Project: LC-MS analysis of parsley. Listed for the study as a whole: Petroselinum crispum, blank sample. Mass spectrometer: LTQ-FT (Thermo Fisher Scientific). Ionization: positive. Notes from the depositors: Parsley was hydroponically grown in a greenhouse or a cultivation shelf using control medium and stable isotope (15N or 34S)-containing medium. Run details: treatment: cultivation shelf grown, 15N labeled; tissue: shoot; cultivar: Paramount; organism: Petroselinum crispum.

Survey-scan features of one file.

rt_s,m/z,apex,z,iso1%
771,1027.8574,4.7e4,-,-
771,1288.4439,4.7e4,-,-
771,368.6015,3.9e4,-,-
771,344.1267,3.6e4,-,-
773,1189.4065,1.3e5,1,51
773,1198.4123,1.2e5,2,100
773,552.8849,8.9e4,-,-
773,1108.3804,8.1e4,2,95
773,1369.9733,7.1e4,2,150
773,381.0731,6.8e4,-,-
773,1279.4397,5.9e4,2,94
773,668.2324,5.5e4,1,23
775,687.1741,8.5e4,-,-
775,394.9167,3.9e4,-,-
775,921.4456,3.8e4,-,-
775,1343.8829,3.6e4,-,-
777,361.1338,7.5e4,-,-
777,1382.1839,5.5e4,-,-
777,973.3253,3.9e4,-,-
777,460.7498,3.4e4,-,-
778,614.3134,1.0e5,-,-
778,552.8756,9.6e4,-,-
778,811.2712,9.3e4,1,39
778,691.0994,8.5e4,-,-
778,1189.9089,4.1e4,2,158
778,307.1022,3.5e4,-,-
780,289.0916,7.8e4,-,-
780,1009.3446,6.2e4,1,40
780,1288.9458,5.3e4,1,29
780,389.1844,3.5e4,-,-
782,363.0686,9.6e4,-,-
782,1117.8885,7.9e4,-,-
782,849.2277,3.6e4,-,-
782,966.1192,3.5e4,-,-
782,707.2215,3.5e4,-,-
784,829.2816,5.7e4,-,-
784,921.4755,3.7e4,-,-
784,502.6353,3.4e4,-,-
785,552.9081,8.6e4,-,-
785,491.1735,8.1e4,1,22
785,867.2380,7.3e4,1,39
785,1029.2908,5.1e4,1,46
785,684.2556,4.6e4,-,-
785,394.9367,3.6e4,-,-
787,522.2026,9.4e4,1,23
787,1047.3016,8.8e4,1,51
787,594.2597,5.8e4,-,-
787,289.0918,5.7e4,-,-
787,1209.3531,4.1e4,1,49
787,1217.3907,3.5e4,2,109
789,394.9206,4.0e4,-,-
790,1044.3825,1.3e5,1,44
790,886.2510,4.9e4,-,-
790,1382.1535,4.1e4,-,-
790,614.2933,3.6e4,-,-
792,614.3227,7.9e4,-,-
792,552.8914,6.5e4,-,-
792,502.6295,4.3e4,-,-
792,1386.4982,3.7e4,1,74
792,712.7007,3.6e4,2,52
793,1227.3646,6.6e4,1,54
793,502.6246,6.2e4,-,-
795,552.8838,8.8e4,-,-
795,738.1509,8.1e4,-,-
795,883.2566,7.6e4,2,55
795,723.1696,6.0e4,1,28
795,541.1409,4.4e4,2,48
797,783.2162,1.2e5,1,24
797,712.1998,6.2e4,1,30
797,1054.3167,4.7e4,2,94
800,193.0703,5.2e4,-,-
802,588.0982,6.4e4,1,15
802,193.0698,4.8e4,-,-
802,263.0153,3.6e4,-,-
802,502.6361,3.4e4,-,-
804,385.1338,1.1e5,1,14
804,614.3302,5.9e4,-,-
806,630.1084,8.9e4,1,18
806,601.1552,4.0e4,1,33
809,552.8975,5.3e4,-,-
818,605.1323,4.0e4,1,24
819,691.1267,4.3e4,-,-
819,552.9069,4.0e4,-,-
825,473.0900,5.3e4,1,26
828,459.1108,1.3e5,1,13
828,591.1528,1.1e5,1,17
828,474.0663,5.9e4,-,-
828,864.3186,5.0e4,-,-
828,257.0786,4.8e4,-,-
829,522.2025,9.9e4,1,17
829,885.2477,9.7e4,1,39
829,193.0707,8.9e4,-,-
829,385.1339,7.0e4,-,-
829,193.0699,6.3e4,-,-
829,753.2055,6.2e4,-,-
829,685.1480,3.7e4,-,-
830,643.1477,1.3e5,1,19
830,475.0743,8.6e4,1,15
830,622.2183,5.2e4,-,-
830,587.1819,3.7e4,-,-
